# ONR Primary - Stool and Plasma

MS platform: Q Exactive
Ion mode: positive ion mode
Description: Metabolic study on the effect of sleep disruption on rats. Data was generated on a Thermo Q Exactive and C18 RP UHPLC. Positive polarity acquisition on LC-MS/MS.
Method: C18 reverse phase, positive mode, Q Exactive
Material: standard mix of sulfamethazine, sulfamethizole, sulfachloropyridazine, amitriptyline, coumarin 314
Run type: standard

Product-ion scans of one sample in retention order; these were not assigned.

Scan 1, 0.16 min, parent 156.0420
72.9378=67; 73.9383=4; 74.0972=12; 74.9382=5; 90.9482=26; 108.9587=7; 113.9640=100; 114.9663=8; 115.9645=16; 130.0629=9; 131.9744=63; 132.9755=7; 133.9752=8; 156.0421=75

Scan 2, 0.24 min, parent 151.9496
68.9829=3; 70.9425=6; 75.9360=3; 82.0144=6; 86.9932=9; 88.9530=2; 92.9009=12; 92.9057=2; 93.9020=23; 100.0248=43; 101.0257=9; 102.0221=4; 105.0037=20; 106.0045=4; 107.0011=2; 107.9602=25; 110.0090=7; 111.0087=2; 111.9687=10; 116.9623=4; 116.9721=3; 118.0352=19; 119.0366=4; 123.0141=7; 123.0404=2; 128.0194=100; 129.0203=22; 129.9792=6; 130.0171=11; 133.9278=10; 134.9287=3; 134.9726=4; 146.0297=24; 147.0306=6; 148.0273=4

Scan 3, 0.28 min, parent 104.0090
58.0658=3; 60.9873=5; 62.9298=16; 78.9976=13; 84.9603=3; 97.0081=100; 99.0038=4

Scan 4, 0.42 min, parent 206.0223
173.0217=14; 175.0016=4; 183.0064=100; 184.0082=4; 184.9858=25; 201.0175=4; 206.0223=13

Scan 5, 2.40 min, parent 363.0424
69.0108=9; 84.9603=10; 126.1254=11; 208.0391=35; 226.0494=29; 267.7256=11; 313.1016=10; 335.0471=34; 353.0593=100; 363.0435=65

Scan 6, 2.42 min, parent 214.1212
75.1067=2; 84.9603=7; 132.9478=3; 149.9407=4; 176.9382=6; 194.9492=5; 204.9339=4; 214.1210=100

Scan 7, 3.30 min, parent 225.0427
67.0982=6; 126.9105=8; 204.0331=8; 225.0430=100

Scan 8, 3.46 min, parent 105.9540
53.0395=3; 60.9873=3; 64.9280=100; 71.8819=2; 78.9977=8; 95.0496=12; 97.0080=76; 99.0034=4

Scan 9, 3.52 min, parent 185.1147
59.0083=4; 61.0112=10; 65.9713=4; 75.0269=7; 79.0217=18; 81.0703=16; 84.9603=100; 93.0371=18; 95.0164=36; 96.0157=5; 102.9707=20; 116.0016=7; 120.9811=10; 142.1828=6; 143.9971=14; 153.0946=7; 161.0989=25; 162.0076=30; 162.9931=5; 163.1150=10; 185.1150=90

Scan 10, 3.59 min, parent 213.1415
84.9601=7; 95.0166=2; 102.9701=2; 129.0478=21; 131.0271=5; 131.9297=3; 145.0427=32; 148.8344=2; 148.9688=2; 149.9403=11; 173.1221=2; 179.0997=6; 195.1311=18; 197.1106=9; 213.1416=100

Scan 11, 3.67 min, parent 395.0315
176.8117=7; 251.9830=8; 367.0378=62; 370.0285=13; 385.0491=100; 386.0537=7

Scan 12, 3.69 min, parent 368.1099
110.1292=4; 212.8758=6; 350.0998=57; 359.6700=6; 368.1107=100
